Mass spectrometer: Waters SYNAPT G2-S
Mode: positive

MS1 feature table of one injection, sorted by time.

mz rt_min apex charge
802.583 12.75 1.0e3 -
764.633 12.75 1.0e3 -
726.576 12.75 9.1e2 -
713.523 12.81 2.3e3 1
720.625 12.81 2.3e3 1
740.610 12.81 1.2e3 -
758.214 12.89 6.4e3 1
666.577 12.89 4.6e3 1
757.523 12.89 2.5e3 1
688.507 12.89 1.5e3 -
753.578 12.89 1.5e3 -
736.597 12.89 1.3e3 -
766.647 12.89 1.2e3 -
786.246 12.89 1.1e3 -
536.161 12.95 1.3e4 -
687.508 12.95 3.3e3 1
650.639 12.95 1.2e3 -
773.513 12.95 1.2e3 -
236.166 12.95 9.7e2 -
164.118 12.95 9.3e2 -
846.731 12.95 9.3e2 -
152.118 12.95 9.2e2 -
726.639 13.01 1.5e3 -
137.107 13.01 1.3e3 -
712.577 13.01 1.2e3 -
824.654 13.01 1.2e3 -
695.611 13.09 1.6e4 -
279.092 13.09 3.6e3 -
724.647 13.09 3.3e3 -
632.628 13.09 3.1e3 -
354.283 13.09 1.8e3 -
839.622 13.09 1.6e3 -
818.693 13.09 1.5e3 -
708.583 13.09 1.3e3 -
775.525 13.09 1.1e3 -
176.118 13.09 1.1e3 -
125.082 13.15 3.4e3 -
672.620 13.15 1.8e3 -
615.469 13.15 1.8e3 -
738.625 13.15 1.5e3 -
166.097 13.15 1.2e3 -
744.583 13.15 1.2e3 -
124.087 13.23 3.0e4 -
717.512 13.23 5.6e3 -
247.166 13.23 5.2e3 -
724.617 13.23 3.6e3 -
273.094 13.23 1.7e3 -
103.956 13.29 5.1e4 -
694.608 13.29 3.1e4 -
144.982 13.29 2.9e4 -
105.954 13.29 2.4e4 -
146.980 13.29 1.3e4 -
229.140 13.29 5.6e3 -
165.113 13.29 3.0e3 -
833.235 13.29 2.6e3 -
189.113 13.29 2.4e3 -
685.510 13.29 2.2e3 -
701.486 13.29 1.4e3 -
136.112 13.29 1.3e3 -
290.073 13.29 1.2e3 -
715.537 13.37 9.3e4 1
369.349 13.37 1.4e4 1
699.564 13.37 1.3e4 -
743.569 13.37 1.2e4 -
230.140 13.37 8.6e3 -
750.552 13.37 7.0e3 -
742.548 13.37 2.7e3 -
769.586 13.37 2.1e3 -
836.655 13.37 1.3e3 -
813.679 13.43 2.4e5 1
787.663 13.43 9.4e4 1
811.661 13.43 5.9e4 -
785.647 13.43 4.0e4 -
806.564 13.43 3.5e4 -
760.578 13.43 3.0e4 -
788.609 13.43 2.5e4 -
158.963 13.43 1.5e4 -
811.590 13.43 1.1e4 -
782.583 13.43 7.2e3 -
113.964 13.58 1.0e5 -
108.961 13.58 6.5e3 -
111.968 13.58 5.4e3 -
142.961 13.58 1.8e3 -
133.064 13.58 1.8e3 -
154.990 13.58 1.6e3 -
154.967 13.58 1.1e3 -
125.964 13.64 2.3e3 -
241.883 13.72 1.6e4 1
213.888 13.72 9.9e3 1
184.884 13.72 5.0e3 1
197.916 13.72 2.5e3 -
239.888 13.72 2.1e3 -
291.865 13.72 2.0e3 -
273.853 13.72 1.8e3 -
225.911 13.72 1.6e3 -
101.950 13.72 1.4e3 -
200.857 13.72 1.3e3 -
211.893 13.72 9.2e2 -
140.988 13.72 8.9e2 -
131.930 13.77 1.3e4 -
